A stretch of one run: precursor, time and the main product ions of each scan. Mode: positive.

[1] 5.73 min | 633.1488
peaks <- data.frame(x = c(101.088, 108.079, 117.087, 118.089, 157.114, 166.122, 175.130, 223.062, 224.064, 242.093, 269.137, 280.991, 281.044, 283.008, 285.020, 287.009, 299.036, 299.070, 302.212, 310.230, 311.284, 323.115, 337.240, 347.184, 356.069, 357.068, 357.706, 358.069, 362.086, 372.105, 373.098, 374.097, 380.888, 405.358, 586.187, 633.152),
  i = c(261, 275, 659, 224, 369, 253, 311, 261, 384, 181, 188, 181, 253, 181, 471, 384, 210, 188, 268, 188, 210, 246, 203, 239, 427, 688, 203, 304, 181, 348, 1274, 239, 195, 181, 195, 10000))

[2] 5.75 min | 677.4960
peaks <- data.frame(x = c(108.080, 115.071, 117.087, 137.103, 175.128, 204.156, 222.153, 244.167, 262.195, 337.105, 349.247, 365.134, 366.134, 407.303),
  i = c(610, 554, 1985, 1042, 488, 599, 488, 488, 610, 4092, 477, 10000, 920, 710))

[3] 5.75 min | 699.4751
peaks <- data.frame(x = c(108.082, 125.049, 157.099, 175.130, 203.121, 207.034, 229.009, 244.169, 269.150, 314.276, 337.109, 365.129, 371.092, 374.261, 383.166, 383.199, 422.377, 504.327, 571.368, 597.232, 621.413, 637.550, 643.541, 661.914, 678.704, 679.474, 679.681, 680.643, 681.170, 692.838, 696.994, 697.048, 697.116, 697.487, 697.522, 699.478),
  i = c(426, 344, 440, 646, 426, 316, 536, 550, 440, 413, 825, 536, 399, 303, 591, 344, 385, 330, 330, 303, 495, 330, 330, 303, 316, 303, 303, 371, 371, 330, 1059, 454, 413, 330, 303, 10000))

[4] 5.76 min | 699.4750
peaks <- data.frame(x = c(81.024, 117.083, 125.095, 167.105, 181.103, 186.121, 245.230, 260.893, 302.208, 330.036, 333.126, 337.103, 338.105, 340.365, 387.236, 393.326, 395.140, 447.259, 512.004, 513.373, 543.383, 554.268, 583.392, 584.986, 622.947, 643.817, 658.977, 670.454, 677.712, 685.652, 695.438, 695.613, 695.997, 696.989, 697.326, 699.478),
  i = c(147, 160, 153, 213, 200, 313, 160, 147, 173, 233, 226, 180, 167, 167, 153, 147, 127, 127, 226, 140, 167, 147, 220, 133, 133, 213, 200, 213, 180, 140, 133, 147, 180, 260, 167, 10000))

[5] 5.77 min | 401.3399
peaks <- data.frame(x = c(120.079, 145.098, 162.110, 163.070, 163.140, 164.148, 171.116, 175.100, 176.117, 192.994, 194.192, 198.981, 199.146, 207.205, 229.157, 241.127, 251.202, 259.231, 266.184, 273.227, 283.246, 301.287, 303.270, 335.942, 338.985, 339.303, 349.815, 368.321, 368.760, 368.996, 369.235, 383.336, 384.332, 388.004, 388.231, 399.309),
  i = c(1927, 2110, 1743, 7340, 1468, 2110, 3487, 1560, 2569, 2202, 1560, 2294, 2661, 1468, 1835, 1743, 1835, 1652, 2294, 2019, 2294, 1927, 1560, 1835, 1652, 1835, 1652, 2019, 3210, 2202, 1835, 1652, 6420, 1927, 1743, 10000))

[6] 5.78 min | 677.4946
peaks <- data.frame(x = c(79.056, 87.038, 108.080, 115.070, 117.085, 133.080, 137.103, 157.120, 166.128, 175.133, 195.146, 204.153, 233.173, 251.185, 291.219, 298.277, 320.246, 337.107, 338.109, 349.252, 350.262, 365.075, 365.136, 366.141, 367.144, 407.310, 425.293, 461.747, 481.406, 484.371, 541.407, 542.375, 607.382, 644.952, 675.469, 675.521),
  i = c(659, 498, 2235, 1464, 3120, 450, 3313, 627, 1415, 3328, 916, 2267, 4937, 627, 1029, 450, 466, 4888, 1736, 1013, 933, 482, 10000, 2700, 740, 515, 579, 627, 595, 515, 563, 466, 692, 530, 820, 466))

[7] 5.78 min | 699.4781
peaks <- data.frame(x = c(81.022, 127.075, 175.130, 179.019, 193.145, 215.139, 221.159, 233.166, 245.164, 274.210, 297.180, 306.904, 309.134, 331.230, 349.183, 360.251, 405.185, 407.293, 535.422, 537.183, 602.619, 633.704, 634.597, 652.304, 674.024, 679.473, 689.718, 692.735, 696.817, 696.999, 697.476, 699.479),
  i = c(230, 181, 266, 163, 163, 357, 194, 266, 188, 145, 145, 206, 163, 302, 145, 309, 145, 151, 224, 145, 157, 163, 145, 151, 206, 236, 230, 151, 230, 411, 242, 10000))

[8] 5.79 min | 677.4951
peaks <- data.frame(x = c(87.037, 99.076, 101.089, 108.080, 115.069, 117.085, 137.102, 157.117, 166.124, 175.131, 176.133, 195.148, 204.152, 224.169, 233.172, 234.173, 262.194, 291.214, 309.230, 337.102, 338.102, 349.259, 365.135, 366.140, 367.271, 407.305, 465.344, 483.366, 542.400, 657.475),
  i = c(508, 1103, 532, 2612, 1342, 2634, 3008, 825, 1532, 3840, 809, 1357, 1428, 897, 3833, 659, 1746, 1333, 405, 4587, 801, 492, 10000, 1523, 413, 524, 460, 516, 611, 444))

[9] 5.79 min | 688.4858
peaks <- data.frame(x = c(99.076, 101.097, 115.070, 117.085, 157.101, 175.128, 185.122, 186.120, 197.109, 204.156, 215.142, 233.173, 243.153, 244.166, 270.709, 272.178, 273.190, 302.200, 302.706, 331.218, 360.751, 387.244, 389.254, 392.311, 445.278, 447.294, 505.336, 506.326, 563.387, 621.415, 643.596, 661.457, 679.453, 685.419, 685.451, 685.507),
  i = c(1548, 1042, 4404, 3779, 4880, 4346, 1846, 10000, 1101, 1042, 3958, 3066, 2084, 3066, 1964, 1370, 4316, 1310, 1995, 1220, 1577, 1608, 2084, 1428, 2084, 5654, 2440, 1517, 1608, 1875, 1370, 2262, 1548, 1488, 1190, 1488))

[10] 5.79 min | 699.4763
peaks <- data.frame(x = c(108.069, 117.086, 157.119, 178.118, 186.124, 223.090, 244.162, 257.812, 274.194, 282.279, 291.215, 302.208, 316.276, 337.103, 338.110, 351.839, 365.140, 365.307, 391.332, 396.433, 411.816, 455.030, 455.358, 476.346, 505.347, 513.341, 561.360, 615.990, 647.044, 649.325, 692.079, 692.137, 696.461, 697.327, 697.541, 699.475),
  i = c(142, 350, 364, 155, 155, 155, 263, 202, 162, 142, 162, 222, 148, 734, 431, 148, 162, 155, 162, 202, 168, 142, 283, 155, 202, 222, 202, 168, 182, 236, 195, 168, 155, 148, 155, 10000))

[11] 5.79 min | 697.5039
peaks <- data.frame(x = c(115.071, 117.087, 214.947, 217.175, 243.158, 262.994, 273.163, 273.186, 286.149, 302.207, 302.234, 311.179, 337.065, 337.134, 417.246, 417.783, 418.292, 448.302, 505.347, 550.317, 571.338, 583.894, 603.856, 628.611, 639.698, 661.137, 681.070, 686.625, 688.462, 691.465, 695.483),
  i = c(10000, 5000, 7171, 4781, 5217, 5217, 4781, 5217, 6738, 8256, 5866, 5217, 7604, 5650, 6085, 5217, 5000, 6519, 4781, 5000, 6305, 4781, 6519, 5433, 5433, 4781, 6305, 5433, 4781, 5217, 7390))

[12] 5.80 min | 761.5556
peaks <- data.frame(x = c(87.037, 99.072, 101.091, 108.079, 115.070, 117.086, 137.106, 138.105, 157.117, 159.142, 166.124, 173.113, 175.134, 184.066, 195.145, 204.152, 215.162, 217.178, 231.158, 233.173, 234.177, 289.217, 291.210, 337.105, 349.251, 367.271, 407.299, 425.215, 443.298, 465.345, 479.023, 480.730, 483.352, 541.393, 657.469, 759.573),
  i = c(1454, 1880, 2406, 2432, 3784, 10000, 1704, 877, 1880, 1504, 3608, 2106, 4937, 1278, 2507, 2006, 1278, 1003, 777, 6743, 1078, 802, 1554, 727, 1304, 2130, 1528, 802, 752, 1128, 727, 802, 1203, 877, 927, 802))

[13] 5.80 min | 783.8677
peaks <- data.frame(x = c(99.080, 101.089, 108.078, 115.071, 117.085, 137.110, 175.130, 184.073, 195.150, 204.148, 219.220, 233.172, 262.193, 305.866, 320.236, 332.083, 344.309, 365.194, 386.237, 401.424, 418.151, 467.385, 469.394, 505.334, 554.359, 599.433, 679.478, 699.483, 708.043, 721.436, 735.999, 758.008, 779.177, 780.237, 782.225, 783.868),
  i = c(1059, 2705, 1725, 2236, 4744, 1255, 2626, 1255, 1529, 1137, 980, 5216, 1137, 980, 1450, 1215, 1097, 941, 1097, 1020, 1450, 902, 902, 902, 1177, 1608, 2469, 2078, 941, 1215, 980, 1412, 1177, 1215, 941, 10000))

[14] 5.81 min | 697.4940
peaks <- data.frame(x = c(81.016, 115.071, 157.105, 173.107, 176.140, 177.134, 186.127, 244.161, 251.038, 252.261, 273.194, 302.218, 311.175, 330.223, 337.101, 345.290, 385.145, 430.271, 502.555, 503.324, 521.834, 601.776, 673.957, 680.643, 685.594, 692.390, 694.925, 695.240, 695.592, 695.751),
  i = c(2222, 1945, 3057, 2314, 3333, 2407, 5464, 1852, 1945, 2964, 4075, 5742, 1945, 2407, 10000, 2037, 2500, 1945, 2871, 2222, 2037, 3240, 2593, 2778, 3057, 1945, 2037, 3518, 3425, 2314))

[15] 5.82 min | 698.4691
peaks <- data.frame(x = c(99.072, 115.066, 117.087, 156.091, 159.063, 163.144, 172.189, 173.112, 177.084, 179.070, 215.142, 223.062, 245.769, 288.045, 302.205, 320.775, 337.102, 340.113, 388.022, 389.239, 411.195, 478.329, 505.333, 521.287, 576.280, 592.990, 593.246, 641.268, 641.931, 683.629, 692.340, 694.928, 695.464, 695.506, 696.512, 698.466),
  i = c(743, 912, 878, 1216, 743, 743, 1182, 642, 1115, 912, 845, 1047, 709, 642, 676, 709, 1453, 709, 811, 946, 845, 676, 1418, 946, 980, 676, 777, 1115, 676, 676, 777, 709, 811, 676, 912, 10000))

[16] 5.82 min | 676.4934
peaks <- data.frame(x = c(87.037, 99.065, 100.080, 108.080, 115.072, 117.086, 137.104, 157.118, 166.123, 175.132, 183.137, 184.016, 195.138, 200.120, 204.155, 229.140, 233.177, 234.180, 249.157, 258.173, 262.201, 279.183, 291.216, 309.282, 337.103, 338.098, 365.135, 365.834, 366.143, 367.275, 379.170, 438.059, 481.235, 483.353, 672.628, 673.486),
  i = c(682, 570, 666, 1775, 872, 1616, 2664, 919, 1584, 4026, 570, 412, 460, 951, 1316, 507, 1981, 475, 507, 792, 951, 444, 475, 507, 4280, 682, 10000, 444, 1664, 491, 475, 460, 475, 586, 428, 618))

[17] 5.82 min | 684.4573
peaks <- data.frame(x = c(87.037, 108.078, 115.072, 115.956, 117.086, 157.118, 161.099, 175.129, 185.112, 186.126, 195.152, 200.121, 214.134, 215.145, 221.141, 231.141, 273.191, 281.187, 282.283, 289.200, 338.109, 339.111, 365.133, 425.311, 445.279, 447.292, 503.301, 561.357, 563.392, 581.252, 621.429, 661.962, 666.639, 681.941, 682.009, 684.448),
  i = c(853, 698, 1886, 672, 1602, 698, 827, 853, 2015, 672, 1085, 672, 1809, 1344, 698, 801, 801, 1266, 698, 1188, 930, 1344, 801, 1318, 1395, 1576, 956, 1137, 1033, 750, 775, 878, 1318, 827, 801, 10000))

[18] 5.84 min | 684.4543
peaks <- data.frame(x = c(87.038, 115.066, 133.081, 156.095, 204.153, 225.127, 231.081, 233.178, 243.163, 250.916, 258.162, 289.299, 295.035, 318.300, 338.100, 349.254, 353.289, 365.154, 366.138, 386.969, 445.276, 505.319, 510.256, 534.793, 555.272, 563.379, 606.182, 611.369, 633.351, 643.227, 659.209, 673.471, 680.934, 681.438, 682.148, 684.459),
  i = c(485, 749, 551, 617, 617, 925, 727, 529, 859, 485, 617, 661, 705, 617, 485, 551, 683, 661, 1322, 573, 1190, 617, 639, 903, 551, 683, 507, 705, 705, 573, 749, 573, 1013, 595, 617, 10000))

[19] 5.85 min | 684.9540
peaks <- data.frame(x = c(96.998, 108.080, 115.070, 117.085, 206.139, 215.165, 231.139, 258.166, 267.012, 268.025, 279.292, 285.232, 289.201, 315.040, 331.300, 337.023, 337.134, 339.185, 365.102, 366.134, 367.144, 371.110, 383.053, 425.142, 431.243, 445.177, 445.267, 448.303, 467.352, 603.997, 621.429, 661.974, 682.474, 682.689, 683.442, 684.956),
  i = c(841, 1068, 2232, 906, 1845, 809, 874, 1036, 874, 841, 906, 809, 777, 1003, 939, 874, 874, 1003, 1036, 1488, 1327, 1003, 2297, 874, 1165, 809, 1100, 939, 874, 1068, 1198, 1294, 1165, 1229, 1068, 10000))

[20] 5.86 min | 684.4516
peaks <- data.frame(x = c(106.037, 117.085, 132.986, 157.123, 177.005, 210.132, 221.081, 223.016, 249.850, 262.197, 267.115, 284.932, 287.164, 337.024, 338.106, 339.232, 365.131, 366.143, 367.137, 371.059, 378.237, 481.197, 483.222, 497.274, 519.381, 621.420, 621.703, 649.057, 664.656, 666.641, 668.511, 681.965, 682.469, 682.610, 682.670, 684.451),
  i = c(521, 794, 794, 620, 496, 521, 745, 496, 918, 620, 546, 620, 670, 595, 1067, 546, 844, 2581, 1216, 595, 546, 869, 595, 620, 595, 794, 595, 571, 546, 645, 521, 794, 645, 869, 546, 10000))

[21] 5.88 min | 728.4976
peaks <- data.frame(x = c(117.087, 186.124, 217.102, 232.225, 255.173, 273.184, 291.212, 337.103, 338.109, 338.221, 384.028, 387.240, 458.698, 529.567, 583.382, 693.789, 724.447, 724.976, 726.044, 726.157, 726.512, 728.500),
  i = c(473, 322, 383, 383, 312, 322, 292, 7129, 1772, 363, 322, 312, 332, 342, 302, 342, 292, 352, 302, 342, 645, 10000))

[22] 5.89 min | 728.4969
peaks <- data.frame(x = c(97.093, 115.069, 117.088, 133.077, 231.161, 243.156, 244.159, 255.143, 255.161, 271.155, 337.105, 338.107, 339.112, 386.256, 396.044, 413.267, 417.275, 420.223, 445.262, 447.298, 448.286, 455.759, 613.017, 626.404, 669.623, 677.466, 685.422, 711.544, 716.886, 720.841, 724.960, 725.009, 725.154, 726.020, 726.519, 728.496),
  i = c(163, 194, 188, 175, 182, 170, 278, 200, 236, 157, 3298, 333, 151, 242, 175, 206, 175, 206, 200, 170, 170, 212, 206, 157, 151, 151, 236, 157, 188, 175, 375, 266, 157, 690, 769, 10000))

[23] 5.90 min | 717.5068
peaks <- data.frame(x = c(75.036, 81.023, 99.072, 101.090, 115.073, 117.084, 157.103, 175.128, 185.110, 186.122, 215.141, 233.172, 235.163, 244.161, 272.177, 273.184, 274.189, 302.210, 302.713, 313.207, 331.207, 337.102, 360.255, 387.237, 389.250, 445.282, 447.293, 448.308, 503.323, 505.336, 506.345, 561.360, 563.381, 564.382, 619.396, 621.423),
  i = c(1285, 1912, 2289, 2383, 1567, 8276, 2319, 5767, 2822, 9121, 9058, 4985, 1724, 10000, 1630, 7964, 1755, 4419, 1505, 1755, 3198, 1755, 1317, 1317, 3167, 1912, 3010, 2289, 2727, 4670, 1661, 2037, 3887, 1975, 1317, 2539))

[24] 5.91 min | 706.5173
peaks <- data.frame(x = c(81.064, 87.037, 99.073, 108.081, 115.073, 117.087, 118.081, 134.084, 137.104, 157.111, 159.132, 166.126, 174.116, 175.130, 195.148, 204.150, 215.159, 224.169, 233.173, 234.177, 242.178, 262.195, 289.207, 291.211, 291.719, 301.036, 337.133, 349.263, 365.135, 366.133, 367.244, 367.269, 377.171, 425.326, 465.348, 541.388),
  i = c(1172, 1823, 5259, 1588, 2318, 8359, 989, 781, 5547, 729, 1016, 4558, 1354, 10000, 2812, 5493, 1172, 2188, 10000, 781, 1328, 5156, 1068, 4089, 911, 755, 1042, 1588, 3074, 1823, 807, 3594, 807, 1224, 807, 1615))

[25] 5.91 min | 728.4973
peaks <- data.frame(x = c(81.025, 99.074, 117.087, 157.112, 175.003, 192.125, 204.968, 206.148, 215.132, 233.180, 245.172, 273.191, 331.205, 337.102, 389.251, 409.267, 415.358, 447.298, 448.277, 448.318, 686.433, 717.421, 717.523, 719.029, 723.200, 724.474, 724.967, 725.465, 725.551, 725.976, 726.428, 726.477, 726.526, 726.848, 726.898, 728.498),
  i = c(129, 120, 309, 180, 107, 129, 111, 129, 188, 184, 124, 377, 253, 531, 343, 111, 146, 240, 111, 107, 116, 111, 111, 137, 159, 188, 171, 249, 111, 107, 171, 137, 188, 193, 107, 10000))

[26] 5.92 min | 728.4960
peaks <- data.frame(x = c(81.025, 115.071, 117.075, 157.094, 158.133, 229.149, 244.163, 273.184, 302.213, 346.963, 361.246, 367.081, 389.250, 447.280, 453.364, 537.351, 540.326, 549.200, 561.041, 660.937, 685.422, 686.451, 701.264, 703.093, 718.521, 721.765, 724.968, 725.015, 725.517, 726.033, 726.519, 728.498),
  i = c(132, 142, 156, 132, 175, 161, 175, 388, 165, 142, 170, 128, 397, 180, 132, 142, 118, 123, 137, 123, 137, 232, 118, 203, 137, 156, 194, 189, 241, 326, 529, 10000))

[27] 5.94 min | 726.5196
peaks <- data.frame(x = c(81.034, 87.037, 99.072, 117.087, 139.069, 155.088, 156.097, 186.120, 247.166, 251.181, 290.723, 297.887, 301.203, 313.169, 332.222, 337.108, 365.133, 437.078, 483.358, 551.329, 568.997, 658.971, 661.438, 664.145, 678.469, 678.503, 685.451, 690.656, 692.205, 717.515, 724.461),
  i = c(5612, 4211, 3859, 4384, 4911, 5612, 4034, 10000, 3859, 4384, 4211, 5612, 4911, 4211, 5262, 8068, 5439, 4384, 4384, 6316, 4384, 4034, 4561, 5612, 4211, 6490, 4034, 4034, 5789, 8068, 7017))

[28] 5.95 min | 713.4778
peaks <- data.frame(x = c(87.036, 115.068, 117.090, 129.050, 157.102, 166.128, 175.131, 186.119, 214.136, 215.137, 243.150, 244.167, 272.181, 273.185, 277.116, 291.214, 302.206, 313.137, 331.226, 337.071, 340.251, 349.277, 363.957, 389.248, 445.279, 505.315, 506.346, 595.409, 596.891, 603.417, 621.410, 690.491, 695.709, 710.500, 711.482, 713.477),
  i = c(922, 1161, 1756, 1071, 1012, 863, 1815, 952, 1012, 1368, 863, 1161, 803, 1428, 893, 1161, 982, 744, 863, 863, 744, 833, 803, 1963, 1101, 952, 1695, 952, 803, 1428, 1161, 803, 922, 1607, 952, 10000))

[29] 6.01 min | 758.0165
peaks <- data.frame(x = c(81.025, 99.075, 108.083, 115.073, 117.087, 137.103, 157.118, 166.119, 175.127, 176.134, 224.155, 233.170, 251.182, 262.196, 291.216, 313.199, 338.930, 350.203, 360.739, 411.027, 447.308, 457.302, 465.347, 484.716, 528.755, 576.461, 635.140, 679.117, 679.562, 699.471, 715.033, 715.531, 732.706, 755.519, 756.513, 758.023),
  i = c(732, 1301, 1138, 780, 2487, 423, 845, 845, 3073, 455, 390, 2016, 406, 910, 748, 358, 374, 488, 455, 406, 374, 406, 406, 374, 667, 374, 358, 423, 488, 618, 423, 406, 406, 797, 1431, 10000))

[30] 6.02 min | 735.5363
peaks <- data.frame(x = c(87.035, 97.062, 99.077, 101.098, 108.082, 115.071, 117.086, 137.105, 146.105, 157.120, 166.127, 175.130, 195.144, 204.151, 205.153, 216.168, 233.172, 251.176, 253.212, 262.194, 291.211, 291.249, 291.722, 292.213, 309.221, 320.746, 349.271, 367.259, 387.306, 392.205, 407.310, 408.302, 409.977, 484.351, 599.427, 655.449),
  i = c(2157, 1666, 2255, 1797, 4707, 1896, 8760, 2484, 1078, 2321, 4119, 6963, 1993, 8301, 1144, 1765, 8267, 2646, 1111, 10000, 4673, 1405, 1863, 1307, 1144, 1078, 1046, 2615, 1340, 1144, 1405, 1340, 1274, 1635, 1078, 1078))

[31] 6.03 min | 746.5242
peaks <- data.frame(x = c(81.024, 99.076, 101.096, 115.073, 117.086, 157.100, 157.117, 175.128, 185.114, 186.122, 206.140, 215.144, 233.172, 244.164, 251.171, 273.185, 274.189, 291.214, 302.204, 303.218, 328.756, 331.222, 331.730, 360.246, 387.238, 389.250, 390.261, 445.277, 447.293, 505.337, 563.377, 564.370, 621.426, 622.420, 677.454, 679.456),
  i = c(4258, 2258, 1882, 2542, 5835, 3105, 2964, 3035, 2566, 6987, 1906, 8516, 4048, 7153, 1718, 10000, 2024, 1647, 4211, 2047, 2095, 4729, 2800, 3765, 2659, 4753, 1788, 2754, 4353, 4966, 2871, 2024, 1812, 2283, 2377, 3999))

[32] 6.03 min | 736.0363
peaks <- data.frame(x = c(79.059, 81.065, 87.038, 99.077, 108.081, 115.073, 117.085, 119.092, 125.130, 137.103, 138.114, 157.119, 159.141, 166.127, 175.129, 176.129, 193.140, 195.146, 204.152, 224.165, 233.174, 262.195, 288.171, 291.218, 292.223, 320.737, 349.250, 367.276, 405.279, 407.294, 421.225, 425.309, 451.728, 505.340, 524.384, 599.451),
  i = c(865, 660, 1504, 1389, 5879, 3486, 6562, 797, 660, 4509, 820, 2778, 775, 3120, 9136, 865, 660, 1412, 6221, 1025, 10000, 5376, 706, 1321, 684, 1276, 1185, 706, 706, 1252, 843, 1709, 1161, 775, 797, 1185))

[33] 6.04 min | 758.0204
peaks <- data.frame(x = c(87.046, 100.081, 115.069, 117.087, 118.086, 137.110, 157.122, 166.121, 175.131, 185.120, 204.152, 224.167, 233.173, 243.158, 255.147, 262.188, 337.103, 349.259, 356.252, 374.286, 381.276, 407.310, 407.358, 419.792, 445.278, 447.290, 505.329, 534.976, 657.470, 658.157, 736.713, 737.494, 755.491, 755.554, 756.511, 758.021),
  i = c(175, 194, 300, 419, 382, 544, 357, 169, 957, 188, 369, 413, 1038, 175, 194, 200, 307, 238, 188, 244, 181, 282, 188, 181, 181, 188, 288, 181, 257, 175, 181, 175, 225, 413, 1696, 10000))

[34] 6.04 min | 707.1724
peaks <- data.frame(x = c(99.074, 157.082, 224.063, 225.054, 284.038, 286.005, 287.008, 295.864, 299.064, 301.060, 302.061, 355.071, 356.074, 357.067, 357.109, 358.091, 359.028, 365.139, 366.105, 366.141, 371.106, 372.096, 373.096, 375.103, 377.009, 429.087, 430.092, 432.079, 433.083, 447.110, 448.111, 449.106, 686.431, 689.696, 705.654, 707.168),
  i = c(393, 224, 479, 216, 347, 216, 424, 231, 293, 239, 262, 617, 401, 1304, 255, 231, 363, 1559, 262, 278, 648, 339, 880, 347, 255, 486, 424, 386, 309, 687, 239, 262, 224, 231, 262, 10000))

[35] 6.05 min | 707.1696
peaks <- data.frame(x = c(135.099, 211.127, 223.064, 224.061, 285.009, 286.004, 297.082, 298.083, 299.072, 302.061, 337.101, 355.068, 356.072, 357.068, 359.026, 361.022, 365.137, 365.223, 371.103, 372.050, 372.090, 373.100, 374.069, 375.102, 430.093, 431.080, 432.091, 445.122, 446.116, 447.135, 448.119, 449.109, 646.138, 705.429, 705.601, 707.169),
  i = c(186, 164, 409, 239, 462, 170, 196, 218, 642, 175, 223, 260, 451, 1136, 329, 170, 2197, 186, 488, 255, 350, 1259, 265, 191, 329, 398, 164, 494, 403, 181, 196, 202, 170, 303, 398, 10000))

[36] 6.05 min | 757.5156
peaks <- data.frame(x = c(87.039, 101.059, 108.079, 115.071, 117.087, 137.107, 146.107, 157.122, 166.125, 175.131, 179.136, 186.092, 195.143, 215.146, 233.171, 235.155, 244.162, 291.214, 302.703, 309.233, 314.224, 324.220, 331.231, 331.723, 360.251, 389.270, 418.844, 447.289, 592.261, 619.439, 746.530, 747.028, 750.926, 755.044, 755.536, 757.518),
  i = c(177, 136, 287, 170, 626, 181, 158, 219, 200, 238, 158, 121, 136, 204, 238, 113, 196, 140, 113, 136, 109, 136, 162, 215, 125, 132, 113, 128, 136, 121, 279, 113, 132, 434, 396, 10000))

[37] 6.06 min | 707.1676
peaks <- data.frame(x = c(150.041, 151.982, 201.854, 207.030, 224.097, 248.904, 287.010, 299.060, 301.056, 340.997, 347.093, 355.073, 356.073, 357.068, 359.025, 360.025, 365.137, 366.138, 371.092, 372.099, 373.094, 375.078, 375.098, 386.894, 389.298, 445.127, 446.123, 447.121, 447.469, 481.197, 504.875, 543.344, 579.229, 703.960, 705.503, 707.171),
  i = c(428, 411, 445, 428, 616, 462, 651, 736, 479, 702, 462, 959, 1078, 1404, 942, 822, 4006, 805, 462, 942, 1798, 428, 582, 565, 548, 942, 428, 805, 616, 445, 514, 428, 514, 428, 719, 10000))

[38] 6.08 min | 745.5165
peaks <- data.frame(x = c(99.074, 115.070, 117.089, 157.103, 157.122, 175.128, 185.113, 186.120, 215.142, 233.178, 244.163, 273.185, 301.200, 302.207, 331.220, 360.246, 371.247, 389.247, 418.292, 429.291, 447.290, 448.295, 505.342, 562.381, 563.378, 603.408, 619.401, 621.426, 677.454, 679.453, 736.499, 737.501, 742.496, 742.997, 743.500, 743.990),
  i = c(1388, 1692, 1787, 1179, 2891, 3137, 2111, 4524, 6519, 1635, 1616, 2605, 989, 2281, 1273, 950, 1559, 2986, 1273, 1083, 3289, 1426, 1464, 1008, 1674, 1312, 970, 2812, 1464, 1483, 970, 1273, 10000, 5703, 4753, 1597))

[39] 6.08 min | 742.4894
peaks <- data.frame(x = c(81.024, 115.068, 117.088, 157.099, 157.118, 175.128, 177.122, 185.115, 186.118, 214.133, 215.140, 229.140, 233.174, 244.155, 273.183, 331.228, 337.102, 349.272, 360.310, 387.238, 389.260, 445.261, 447.307, 503.305, 506.336, 559.361, 561.361, 563.365, 621.432, 679.460, 680.470, 719.482, 723.098, 737.496, 739.547, 742.496),
  i = c(1230, 1293, 3201, 2739, 2092, 2708, 1169, 1169, 3723, 1016, 2922, 1077, 1877, 1724, 3755, 1508, 1477, 1538, 1016, 1261, 2277, 1138, 4246, 1200, 1323, 1077, 1077, 1908, 1447, 1384, 1169, 1046, 984, 2062, 1724, 10000))

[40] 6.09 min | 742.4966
peaks <- data.frame(x = c(81.023, 117.087, 118.088, 156.093, 157.115, 159.135, 175.128, 186.121, 215.142, 233.174, 235.154, 243.158, 244.168, 258.161, 262.192, 263.147, 269.117, 273.184, 338.109, 349.261, 389.270, 464.965, 474.319, 503.310, 506.356, 545.401, 563.375, 619.409, 621.427, 678.848, 689.234, 737.645, 739.380, 739.496, 739.565, 742.495),
  i = c(740, 1735, 816, 842, 1046, 765, 638, 1582, 714, 587, 969, 2322, 587, 944, 663, 714, 969, 2322, 663, 765, 995, 612, 688, 1174, 1199, 612, 688, 1174, 1301, 765, 714, 1071, 740, 688, 919, 10000))

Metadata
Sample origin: Homo sapiens
MS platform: maXis
Study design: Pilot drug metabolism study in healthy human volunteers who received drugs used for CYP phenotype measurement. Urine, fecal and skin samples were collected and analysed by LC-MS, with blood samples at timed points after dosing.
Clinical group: healthy
Material: feces
Title: DrugMetabolism
Accession: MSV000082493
